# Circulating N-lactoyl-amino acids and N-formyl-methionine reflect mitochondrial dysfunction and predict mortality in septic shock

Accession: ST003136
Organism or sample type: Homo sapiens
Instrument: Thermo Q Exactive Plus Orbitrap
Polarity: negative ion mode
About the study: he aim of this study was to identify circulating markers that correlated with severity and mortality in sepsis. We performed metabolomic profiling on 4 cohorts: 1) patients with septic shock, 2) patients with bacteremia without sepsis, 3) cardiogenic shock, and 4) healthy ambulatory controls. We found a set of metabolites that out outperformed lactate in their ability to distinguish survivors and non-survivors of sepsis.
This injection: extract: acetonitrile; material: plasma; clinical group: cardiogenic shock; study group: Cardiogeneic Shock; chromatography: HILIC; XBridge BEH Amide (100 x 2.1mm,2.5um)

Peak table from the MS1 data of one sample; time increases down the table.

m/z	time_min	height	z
295.121	3.89	2.9e5	-
208.845	3.89	2.4e5	-
300.182	3.89	2.2e5	-
157.027	3.89	2.0e5	-
225.113	3.89	1.7e5	-
464.183	3.89	1.7e5	-
154.881	3.89	1.7e5	-
243.081	3.89	1.6e5	-
399.094	3.89	1.4e5	-
298.166	3.89	1.4e5	-
172.019	3.89	1.3e5	-
225.098	3.89	1.2e5	-
286.772	3.89	1.1e5	-
282.778	3.89	9.9e4	-
339.147	3.89	9.4e4	-
186.077	3.89	9.4e4	-
276.114	3.89	8.3e4	-
329.088	3.89	8.0e4	-
342.734	3.89	7.3e4	-
226.817	3.89	6.6e4	-
311.097	3.89	6.4e4	-
190.077	3.89	6.3e4	-
170.833	3.89	6.3e4	-
134.047	3.89	6.1e4	-
384.719	3.89	5.8e4	-
224.819	3.89	5.2e4	-
231.028	3.89	4.8e4	-
329.923	3.89	4.7e4	-
214.837	3.89	4.6e4	-
251.129	3.91	5.1e5	-
241.145	3.91	3.6e5	-
98.967	3.91	2.7e5	-
422.077	3.91	2.4e5	-
212.840	3.91	1.7e5	-
480.214	3.91	1.7e5	-
284.775	3.91	1.6e5	-
326.760	3.91	1.5e5	-
287.187	3.91	1.5e5	-
229.089	3.91	1.3e5	-
167.837	3.91	1.1e5	-
227.129	3.91	1.1e5	-
299.061	3.91	1.0e5	-
169.834	3.91	9.2e4	-
258.098	3.91	8.2e4	-
424.073	3.91	6.5e4	-
386.716	3.91	6.0e4	-
344.731	3.91	5.7e4	-
171.832	3.91	5.2e4	-
106.041	3.91	5.0e4	-
166.861	3.91	4.7e4	-
444.674	3.91	4.4e4	-
197.808	3.93	4.1e5	-
195.811	3.93	3.3e5	-
195.088	3.93	3.0e5	-
156.030	3.93	1.1e5	-
324.763	3.93	7.7e4	-
132.954	3.93	6.1e4	-
192.023	3.93	5.5e4	-
235.073	3.93	5.5e4	-
261.089	3.93	5.2e4	-
143.035	3.93	4.9e4	-
176.961	3.93	4.1e4	-
99.046	3.96	3.4e5	-
229.145	3.96	3.2e5	-
752.934	3.96	2.6e5	-
236.056	3.96	1.6e5	-
328.757	3.96	1.3e5	-
184.062	3.96	7.6e4	-
321.147	3.96	6.7e4	-
325.081	3.96	6.2e4	-
279.099	3.96	6.0e4	-
175.001	3.96	5.8e4	-
330.754	3.96	5.2e4	-
223.076	3.96	3.8e4	-
375.963	3.98	2.4e5	-
173.004	3.98	1.5e5	-
273.092	3.98	1.2e5	-
118.918	3.98	9.9e4	-
130.957	3.98	9.2e4	-
329.153	3.98	6.2e4	-
230.997	4.00	1.8e5	-
164.039	4.00	8.7e4	-
223.039	4.00	5.8e4	-
147.066	4.02	2.1e5	-
209.013	4.02	1.2e5	-
187.073	4.02	1.1e5	-
142.910	4.02	9.3e4	-
185.022	4.02	8.4e4	-
398.105	4.02	5.4e4	-
245.115	4.02	4.9e4	-
171.066	4.02	4.7e4	-
276.109	4.02	4.2e4	-
141.092	4.02	3.8e4	-
227.104	4.04	3.8e5	-
182.032	4.04	2.7e5	-
273.107	4.04	2.2e5	-
371.105	4.04	1.5e5	-
312.909	4.04	1.5e5	-
443.157	4.04	1.2e5	-
215.068	4.04	1.1e5	-
380.953	4.04	7.1e4	-
407.173	4.06	8.0e5	1
539.250	4.06	6.8e5	1
165.019	4.06	6.6e5	-
338.118	4.06	6.4e5	1
98.949	4.06	3.8e5	-
327.652	4.06	3.6e5	-
204.080	4.06	3.2e5	-
285.086	4.06	2.5e5	-
231.078	4.06	1.8e5	-
545.072	4.06	1.6e5	-
159.093	4.06	1.1e5	-
302.016	4.06	9.4e4	-
315.042	4.08	6.8e5	-
137.024	4.08	6.7e5	-
397.088	4.08	6.6e5	-
487.113	4.08	5.7e5	1
319.000	4.08	5.7e5	1
400.098	4.08	5.0e5	-
429.154	4.08	4.0e5	-
303.012	4.08	3.0e5	-
142.066	4.08	2.3e5	-
192.998	4.08	2.2e5	-
196.028	4.08	1.5e5	-
259.018	4.08	1.5e5	-
220.065	4.08	1.4e5	-
305.009	4.08	1.4e5	-
287.990	4.08	1.4e5	-
317.037	4.08	1.2e5	-
238.055	4.08	1.1e5	-
547.069	4.08	1.0e5	-
87.045	4.10	6.2e5	-
115.021	4.10	5.1e5	-
131.035	4.10	5.0e5	-
339.056	4.10	4.9e5	-
270.976	4.10	4.6e5	-
342.066	4.10	3.8e5	1
147.030	4.10	3.6e5	-
273.986	4.10	3.5e5	-
223.028	4.10	2.8e5	-
367.151	4.10	2.5e5	-
378.956	4.10	2.3e5	-
162.023	4.10	1.9e5	-
376.959	4.10	1.7e5	-
114.024	4.10	1.5e5	-
269.979	4.10	1.3e5	-
195.066	4.10	1.3e5	-
436.914	4.10	1.2e5	-
122.025	4.10	1.1e5	-
132.868	4.10	1.1e5	-
334.974	4.10	1.1e5	-
196.008	4.10	1.1e5	-
235.045	4.10	1.0e5	-
151.990	4.10	1.0e5	-
179.056	4.12	6.2e5	-
71.014	4.12	5.7e5	-
74.024	4.12	4.5e5	-
207.058	4.12	4.4e5	-
280.084	4.12	4.3e5	-
185.076	4.12	3.9e5	-
93.039	4.12	3.8e5	-
335.116	4.12	3.4e5	-
115.921	4.12	1.8e5	-
276.077	4.12	1.7e5	-
283.012	4.12	1.7e5	-
117.034	4.12	1.7e5	-
279.088	4.12	1.6e5	-
276.085	4.12	1.4e5	-
125.001	4.12	1.2e5	-
153.042	4.12	1.2e5	-
283.030	4.12	1.1e5	-
442.142	4.12	1.1e5	-
298.059	4.12	8.2e4	-
336.971	4.12	7.6e4	-
277.074	4.14	6.4e5	-
328.140	4.14	6.0e5	-
428.157	4.14	5.7e5	-
118.031	4.14	5.1e5	-
144.046	4.14	3.5e5	-
291.996	4.14	3.2e5	-
356.070	4.14	2.9e5	-
195.811	4.14	2.8e5	-
146.061	4.14	2.4e5	-
351.111	4.14	2.4e5	-
222.030	4.14	2.3e5	-
279.099	4.14	2.2e5	-
176.002	4.14	2.2e5	-
262.987	4.14	2.2e5	-
427.161	4.14	2.1e5	-
424.151	4.14	2.1e5	-
149.993	4.14	2.1e5	-
559.297	4.14	1.7e5	-
603.324	4.14	1.7e5	-
267.109	4.14	1.6e5	-
309.086	4.14	1.5e5	-
291.000	4.14	1.1e5	-
413.093	4.14	9.3e4	-
148.980	4.14	9.3e4	-
434.917	4.14	9.2e4	-
148.991	4.14	8.0e4	-
203.072	4.15	7.8e5	1
627.375	4.15	6.3e5	1
171.028	4.15	5.9e5	-
174.038	4.15	5.4e5	-
117.056	4.15	5.2e5	-
288.986	4.15	4.0e5	-
328.151	4.15	3.8e5	-
202.068	4.15	3.0e5	-
160.041	4.15	2.9e5	-
589.303	4.15	2.8e5	-
205.078	4.15	2.7e5	-
185.043	4.15	2.2e5	-
246.075	4.15	2.0e5	-
359.081	4.15	1.8e5	-
247.063	4.15	1.7e5	-
209.067	4.15	1.5e5	-
217.080	4.15	9.6e4	-
158.061	4.15	9.1e4	-
172.040	4.15	5.1e4	-
142.910	4.17	9.1e4	-
271.626	4.17	7.6e4	-
143.071	4.19	4.3e5	-
74.025	4.19	1.6e5	-
250.073	4.19	1.3e5	-
471.245	4.19	1.1e5	-
167.932	4.19	8.6e4	-
154.062	4.21	4.0e5	-
287.058	4.21	2.8e5	-
290.068	4.21	2.4e5	-
121.944	4.21	1.1e5	-
278.965	4.21	9.8e4	-
102.038	4.21	6.9e4	-
275.036	4.21	6.3e4	-
279.233	4.21	5.1e4	-
286.772	4.21	4.8e4	-
328.757	4.21	4.7e4	-
141.056	4.21	3.9e4	-
173.057	4.23	6.8e5	-
133.051	4.23	6.2e5	-
221.006	4.23	5.0e5	-
99.009	4.23	4.0e5	-
190.072	4.23	3.9e5	-
119.947	4.23	3.9e5	-
223.097	4.23	3.5e5	-
174.017	4.23	3.3e5	-
268.801	4.23	2.3e5	-
167.013	4.23	2.0e5	-
266.804	4.23	2.0e5	-
330.919	4.23	2.0e5	-
146.966	4.23	2.0e5	-
293.014	4.23	1.6e5	-
103.075	4.23	1.6e5	-
210.842	4.23	1.5e5	-
312.909	4.23	1.4e5	-
294.156	4.23	1.3e5	-
383.192	4.23	1.3e5	-
553.229	4.23	1.3e5	-
359.125	4.23	1.1e5	-
208.845	4.23	9.9e4	-
209.934	4.23	8.6e4	-
177.016	4.23	8.0e4	-
326.760	4.23	5.6e4	-
178.051	4.23	5.4e4	-
272.795	4.23	5.0e4	-
127.040	4.23	4.9e4	-
202.072	4.23	4.9e4	-
169.041	4.23	4.5e4	-
212.091	4.25	7.0e5	1
208.935	4.25	6.9e5	-
158.082	4.25	5.6e5	-
159.077	4.25	4.4e5	-
215.073	4.25	4.2e5	-
210.932	4.25	3.0e5	-
185.022	4.25	2.9e5	-
186.077	4.25	2.3e5	-
229.048	4.25	2.2e5	-
283.164	4.25	1.6e5	-
270.798	4.25	1.5e5	-
151.061	4.25	1.2e5	-
231.046	4.25	1.2e5	-
250.982	4.25	1.2e5	-
214.077	4.25	1.1e5	-
187.019	4.25	9.7e4	-
251.129	4.25	9.0e4	-
212.840	4.25	7.8e4	-
284.775	4.25	7.2e4	-
271.041	4.25	5.4e4	-
398.104	4.25	5.4e4	-
138.890	4.25	3.7e4	-
233.078	4.27	3.9e5	-
182.049	4.27	3.1e5	-
170.080	4.27	1.7e5	-
296.074	4.27	1.6e5	-
172.958	4.27	1.3e5	-
188.093	4.27	1.2e5	-
228.064	4.27	8.5e4	-
171.103	4.27	7.0e4	-
173.082	4.27	6.2e4	-
284.268	4.27	4.1e4	-
171.066	4.27	4.0e4	-
253.108	4.29	8.1e5	1
490.177	4.29	5.9e5	1
541.266	4.29	5.3e5	1
306.058	4.29	4.4e5	-
91.051	4.29	3.0e5	-
103.015	4.29	2.9e5	-
143.046	4.29	2.6e5	-
294.113	4.29	1.3e5	-
534.167	4.29	1.0e5	-
118.918	4.29	1.0e5	-
99.958	4.29	6.3e4	-
317.040	4.29	6.2e4	-
348.103	4.29	5.9e4	-
592.125	4.29	5.7e4	-
188.010	4.29	5.2e4	-
291.090	4.29	4.2e4	-
125.036	4.29	3.9e4	-
90.028	4.31	7.2e5	-
301.021	4.31	6.2e5	1
327.024	4.31	3.3e5	-
271.155	4.31	1.7e5	-
244.060	4.31	1.5e5	-
279.039	4.31	1.5e5	-
89.053	4.31	1.3e5	-
329.021	4.31	1.1e5	-
326.074	4.31	1.1e5	-
201.088	4.31	9.7e4	-
358.980	4.31	9.6e4	-
360.977	4.31	6.8e4	-
416.848	4.31	4.3e4	-
328.040	4.31	4.1e4	-
427.086	4.33	4.6e5	1
487.132	4.33	2.3e5	-
300.930	4.33	1.4e5	-
265.044	4.33	1.4e5	-
356.892	4.33	1.0e5	-
358.889	4.33	1.0e5	-
325.066	4.33	8.4e4	-
139.026	4.35	5.3e5	-
389.021	4.35	4.6e5	-
197.808	4.35	4.3e5	-
195.811	4.35	3.5e5	-
97.005	4.35	3.1e5	-
184.013	4.35	3.0e5	-
96.021	4.35	3.0e5	-
367.039	4.35	2.2e5	-
384.080	4.35	2.2e5	-
227.129	4.35	2.1e5	-
298.933	4.35	2.0e5	-
527.213	4.35	1.6e5	-
446.980	4.35	1.5e5	-
449.068	4.35	1.4e5	-
175.018	4.35	1.1e5	-
261.125	4.35	7.5e4	-
504.939	4.35	6.4e4	-
157.062	4.35	5.1e4	-
204.998	4.35	5.1e4	-
135.971	4.35	4.7e4	-
122.000	4.35	4.1e4	-
240.975	4.37	6.2e5	1
254.080	4.37	3.2e5	-
200.104	4.37	1.0e5	-
256.077	4.37	9.9e4	-
244.083	4.37	9.8e4	-
231.941	4.37	8.4e4	-
300.952	4.37	8.1e4	-
363.105	4.37	7.6e4	-
267.994	4.37	6.7e4	-
171.139	4.37	6.4e4	-
539.250	4.37	5.9e4	-
265.019	4.37	5.7e4	-
448.977	4.37	5.5e4	-
146.046	4.39	7.3e5	-
217.053	4.39	5.3e5	-
220.063	4.39	4.4e5	-
154.062	4.39	3.6e5	-
613.360	4.39	3.4e5	1
246.067	4.39	3.1e5	-
325.040	4.39	1.6e5	-
216.056	4.39	1.5e5	-
219.066	4.39	1.3e5	-
376.200	4.39	1.2e5	-
231.068	4.39	9.4e4	-
231.099	4.39	9.2e4	-
281.034	4.39	8.3e4	-
299.035	4.39	7.0e4	-
361.044	4.39	5.3e4	-
145.031	4.39	4.6e4	-
136.052	4.39	4.2e4	-
244.094	4.41	8.1e5	1
216.088	4.41	7.1e5	1
176.994	4.41	4.3e5	-
280.071	4.41	3.0e5	-
72.993	4.41	2.8e5	-
225.113	4.41	2.7e5	-
178.991	4.41	1.8e5	-
318.997	4.41	1.8e5	-
289.070	4.41	1.8e5	-
144.030	4.41	1.7e5	-
277.074	4.41	1.3e5	-
